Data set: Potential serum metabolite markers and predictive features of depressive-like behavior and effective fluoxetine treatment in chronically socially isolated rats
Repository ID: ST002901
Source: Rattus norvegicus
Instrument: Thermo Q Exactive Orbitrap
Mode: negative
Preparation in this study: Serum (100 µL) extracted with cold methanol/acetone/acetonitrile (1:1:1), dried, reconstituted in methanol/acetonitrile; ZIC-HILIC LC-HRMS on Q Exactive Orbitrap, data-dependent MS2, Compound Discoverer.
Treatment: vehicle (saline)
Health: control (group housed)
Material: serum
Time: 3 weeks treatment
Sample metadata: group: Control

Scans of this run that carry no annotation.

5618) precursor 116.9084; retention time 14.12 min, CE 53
61.3887[375]
71.0503[719]
82.8360[382]
99.9266[999]

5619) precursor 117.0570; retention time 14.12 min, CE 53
59.0137[453]
73.0294[411]
99.9268[999]

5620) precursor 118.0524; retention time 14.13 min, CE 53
54.2415[394]
56.8737[433]
69.1975[452]
72.0093[719]
74.0250[999]
74.7837[479]
118.0528[592]

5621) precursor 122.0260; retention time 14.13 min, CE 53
70.6216[484]
89.7940[518]
94.0309[637]
99.2598[514]
122.0266[999]

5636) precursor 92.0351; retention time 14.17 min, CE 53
59.6838[65]
74.9714[79]
77.1243[75]
79.5647[77]
82.3569[75]
83.5848[90]
83.6355[68]
84.4281[77]
92.0352[999]

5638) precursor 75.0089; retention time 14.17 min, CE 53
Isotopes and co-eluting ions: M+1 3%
75.0089[999]

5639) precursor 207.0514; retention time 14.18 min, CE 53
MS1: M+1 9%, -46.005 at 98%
66.4480[716]
67.6335[754]
73.0296[999]
85.3171[756]
106.6328[854]
149.0559[847]
185.7335[836]

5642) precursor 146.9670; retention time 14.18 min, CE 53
60.1894[75]
61.9883[999]
67.2268[95]
68.7276[85]
89.0255[167]
102.9502[116]

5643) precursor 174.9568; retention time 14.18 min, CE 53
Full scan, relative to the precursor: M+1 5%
61.9884[999]
71.9967[610]
80.9911[687]
86.0613[756]
118.9677[858]
146.9621[932]

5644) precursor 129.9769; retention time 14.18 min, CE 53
56.0610[864]
57.8960[907]
67.1456[916]
77.5364[999]

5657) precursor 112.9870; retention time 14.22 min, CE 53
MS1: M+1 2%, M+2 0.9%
64.2823[109]
68.9957[999]
69.2226[105]
78.7404[118]
89.3191[122]

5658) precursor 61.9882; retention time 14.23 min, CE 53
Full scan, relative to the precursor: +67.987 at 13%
61.9883[999]

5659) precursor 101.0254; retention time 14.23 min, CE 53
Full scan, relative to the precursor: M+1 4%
53.9526[466]
59.0138[999]
61.9272[368]
73.0298[548]
101.0252[738]

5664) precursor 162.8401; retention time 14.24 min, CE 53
91.9747[999]
117.9299[553]
134.1464[497]
135.0327[626]
162.8403[810]

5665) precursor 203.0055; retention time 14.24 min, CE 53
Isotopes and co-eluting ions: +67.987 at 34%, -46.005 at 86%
51.9861[303]
61.9786[345]
81.9802[295]
129.0054[999]
157.0005[495]
184.0054[429]

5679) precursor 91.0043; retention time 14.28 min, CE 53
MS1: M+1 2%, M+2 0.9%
53.4437[817]
54.8559[850]
65.5402[956]
73.4238[934]
73.6163[913]
81.1163[999]
84.9867[935]

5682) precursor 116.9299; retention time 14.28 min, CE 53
71.0502[290]
73.0293[281]
87.9195[290]
95.0150[374]
98.0988[367]
99.9269[999]
116.9299[806]

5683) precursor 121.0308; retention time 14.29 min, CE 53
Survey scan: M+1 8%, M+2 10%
58.9652[173]
64.0156[201]
72.0079[219]
91.0158[244]
121.0310[999]

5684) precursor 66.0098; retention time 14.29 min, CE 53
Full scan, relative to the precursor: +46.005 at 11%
51.0340[77]
59.4471[76]
66.0097[999]

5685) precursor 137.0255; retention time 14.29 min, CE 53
51.2370[131]
56.1554[159]
68.3454[160]
80.1788[188]
93.0353[999]
95.6923[164]
118.6464[186]

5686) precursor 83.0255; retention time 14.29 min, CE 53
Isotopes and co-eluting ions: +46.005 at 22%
56.6319[276]
59.8745[301]
61.3766[365]
69.9581[274]
79.6183[307]
83.0254[999]

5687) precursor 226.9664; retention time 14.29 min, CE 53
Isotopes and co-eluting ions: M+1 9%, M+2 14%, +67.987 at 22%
67.1492[793]
69.5123[838]
102.9895[999]

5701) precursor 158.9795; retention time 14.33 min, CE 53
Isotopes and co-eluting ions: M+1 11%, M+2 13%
86.9948[32]
102.9899[999]
130.9850[870]
158.9794[46]

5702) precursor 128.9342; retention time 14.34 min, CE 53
57.4603[637]
84.9441[944]
85.9659[659]
88.5298[999]

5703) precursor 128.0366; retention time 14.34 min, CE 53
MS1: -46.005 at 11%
63.9675[335]
110.0816[344]
115.9240[315]
128.0366[999]

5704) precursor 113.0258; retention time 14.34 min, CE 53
68.9958[999]
85.0302[135]
92.7292[117]

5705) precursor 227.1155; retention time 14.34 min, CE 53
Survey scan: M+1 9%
67.0301[466]
91.9752[438]
112.0531[999]
133.8501[373]
209.1053[405]
227.1165[435]

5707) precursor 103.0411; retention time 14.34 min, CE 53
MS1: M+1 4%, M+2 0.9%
58.8301[826]
62.6613[734]
89.9919[999]

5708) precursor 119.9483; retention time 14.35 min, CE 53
50.8937[133]
61.9882[999]
80.4593[164]
85.0289[194]
88.7082[167]

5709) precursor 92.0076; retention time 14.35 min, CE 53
56.0081[999]
58.6692[767]
60.1698[810]
71.6389[778]
71.7453[822]
78.3357[758]

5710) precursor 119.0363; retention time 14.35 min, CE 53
53.8223[709]
55.8508[785]
59.0136[999]
62.1535[630]
64.4933[733]
70.7133[884]
92.9634[846]
96.3544[789]
98.5403[846]

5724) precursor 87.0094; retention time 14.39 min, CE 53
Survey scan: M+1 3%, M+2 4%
50.3314[233]
67.7964[214]
87.0094[999]

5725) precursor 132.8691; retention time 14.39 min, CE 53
55.2763[79]
56.5714[78]
70.4629[111]
71.9037[90]
78.1337[89]
84.0741[102]
131.1929[95]
132.8691[999]

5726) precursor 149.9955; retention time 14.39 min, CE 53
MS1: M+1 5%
65.3933[578]
70.8474[624]
75.0930[702]
77.2038[594]
84.5775[696]
89.5382[617]
105.4998[631]
106.0058[999]
134.7971[654]
149.9954[952]

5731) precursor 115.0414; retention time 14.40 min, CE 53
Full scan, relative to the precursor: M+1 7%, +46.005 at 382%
52.1520[825]
65.0161[935]
74.4306[815]
86.7506[926]
111.9118[999]

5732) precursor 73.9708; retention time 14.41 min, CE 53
50.4245[948]
53.3407[987]
58.4859[978]
60.1695[895]
71.2855[999]

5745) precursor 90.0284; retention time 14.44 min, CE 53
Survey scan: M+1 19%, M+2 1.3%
61.6785[39]
90.0285[999]

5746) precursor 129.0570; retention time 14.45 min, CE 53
59.4367[400]
68.4803[335]
82.8215[362]
84.9436[999]
107.6919[380]

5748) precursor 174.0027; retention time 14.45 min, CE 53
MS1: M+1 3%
50.1913[35]
59.0705[37]
61.9883[999]
64.8252[43]
70.2996[40]
101.0373[40]

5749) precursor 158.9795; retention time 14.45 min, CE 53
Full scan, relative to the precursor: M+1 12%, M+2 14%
76.3137[191]
103.9903[978]
105.1062[174]
119.5178[260]
131.9862[999]

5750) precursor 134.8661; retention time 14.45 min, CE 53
53.5396[115]
61.3640[121]
75.0088[174]
81.5183[110]
90.7968[104]
124.8883[126]
134.8666[999]

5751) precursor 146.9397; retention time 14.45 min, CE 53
54.2259[35]
57.3025[38]
61.7971[38]
61.9882[999]
63.2554[40]
65.7348[41]
76.4845[40]
98.1852[46]
102.9500[46]
135.6430[45]

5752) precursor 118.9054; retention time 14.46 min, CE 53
59.0135[999]
75.3037[876]
83.9610[981]

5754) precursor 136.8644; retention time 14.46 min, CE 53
50.1004[234]
50.4643[223]
52.1783[250]
62.7039[254]
89.0492[261]
93.0353[999]
136.8644[865]

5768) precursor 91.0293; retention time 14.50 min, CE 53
51.2836[518]
55.4356[540]
56.8626[551]
59.1718[529]
71.1906[561]
91.0296[999]

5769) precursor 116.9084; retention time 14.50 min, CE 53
73.0299[377]
99.9269[999]

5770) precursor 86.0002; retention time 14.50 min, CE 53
50.5092[330]
51.3413[373]
86.0001[999]

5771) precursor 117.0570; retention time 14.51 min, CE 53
71.0502[688]
73.0575[511]
99.9269[999]
117.0575[658]

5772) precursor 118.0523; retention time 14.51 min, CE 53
73.9475[569]
74.0251[999]
91.9730[803]
115.1393[686]

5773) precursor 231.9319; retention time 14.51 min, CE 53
52.1749[918]
55.7631[980]
56.9122[839]
69.2296[915]
106.4916[977]
196.0194[999]

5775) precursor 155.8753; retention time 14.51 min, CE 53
50.0990[223]
50.1717[200]
53.2144[224]
57.9755[999]
70.7855[266]
74.1884[254]
105.3708[290]
152.7379[262]
155.8749[338]

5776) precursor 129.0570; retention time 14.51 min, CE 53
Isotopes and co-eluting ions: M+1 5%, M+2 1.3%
51.5259[123]
58.4714[148]
74.9941[694]
100.8041[150]
102.9899[999]
125.6304[146]

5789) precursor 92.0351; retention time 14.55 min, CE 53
56.1057[80]
58.4748[70]
79.5384[84]
92.0353[999]

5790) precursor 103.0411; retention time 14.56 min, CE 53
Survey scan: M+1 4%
57.0344[389]
59.0137[999]
73.0297[548]
74.9940[471]
103.0411[543]

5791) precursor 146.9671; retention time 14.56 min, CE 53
61.9883[999]
84.8920[30]
87.9260[39]
102.9501[60]
124.0813[38]

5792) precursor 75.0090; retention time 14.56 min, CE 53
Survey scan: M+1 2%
75.0090[999]

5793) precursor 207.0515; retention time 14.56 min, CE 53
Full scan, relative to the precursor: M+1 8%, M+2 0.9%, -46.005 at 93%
54.0217[700]
74.9378[831]
99.8804[906]
155.9848[999]

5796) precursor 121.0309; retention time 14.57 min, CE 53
57.9751[517]
61.9882[659]
66.0349[499]
91.9745[999]
94.0306[803]
94.8709[555]

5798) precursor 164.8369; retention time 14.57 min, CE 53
52.9184[676]
60.8313[730]
63.1875[775]
87.1167[693]
89.2906[848]
147.7664[999]

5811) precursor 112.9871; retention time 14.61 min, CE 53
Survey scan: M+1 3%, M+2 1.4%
60.0664[122]
68.9437[110]
68.9958[999]
85.0297[134]

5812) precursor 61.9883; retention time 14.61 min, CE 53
61.9883[999]

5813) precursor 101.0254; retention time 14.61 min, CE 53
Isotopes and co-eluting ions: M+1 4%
59.0138[719]
59.9650[600]
65.9969[591]
73.0297[999]
75.0725[519]

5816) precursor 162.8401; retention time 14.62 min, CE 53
56.9253[369]
80.9087[476]
99.0483[470]
162.8402[999]

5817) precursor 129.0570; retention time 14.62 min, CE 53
74.9941[843]
85.0664[166]
91.9749[177]
102.9899[999]
112.9838[155]

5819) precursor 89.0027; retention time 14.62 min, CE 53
71.0139[999]
72.9932[213]
87.0095[635]

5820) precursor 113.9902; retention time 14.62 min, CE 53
65.5190[932]
67.1457[999]
68.0424[944]
70.5890[789]

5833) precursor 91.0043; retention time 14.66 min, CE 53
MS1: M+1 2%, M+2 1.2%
51.8871[910]
56.3749[862]
72.7206[999]

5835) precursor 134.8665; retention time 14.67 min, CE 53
55.8037[98]
59.4584[89]
62.5583[131]
75.0089[237]
96.2174[100]
96.2801[104]
134.8667[999]

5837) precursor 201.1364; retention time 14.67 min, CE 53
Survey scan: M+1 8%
55.0300[489]
89.0254[594]
91.9733[284]
131.0838[999]

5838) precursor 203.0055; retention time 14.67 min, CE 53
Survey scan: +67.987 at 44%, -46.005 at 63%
85.9128[265]
91.9742[334]
129.0059[999]
135.8592[270]
157.0005[588]

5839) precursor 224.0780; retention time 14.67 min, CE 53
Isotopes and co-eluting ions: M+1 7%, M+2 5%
55.8581[881]
56.3248[744]
70.5310[792]
78.2761[838]
93.2738[812]
113.3141[999]
122.5086[810]

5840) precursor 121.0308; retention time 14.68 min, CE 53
52.6870[204]
61.4701[214]
62.3665[236]
62.8280[264]
121.0308[999]

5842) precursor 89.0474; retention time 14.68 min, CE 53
71.0139[999]
87.0096[615]

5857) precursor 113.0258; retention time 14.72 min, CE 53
60.0194[129]
68.9957[999]
85.0300[205]
86.1060[121]
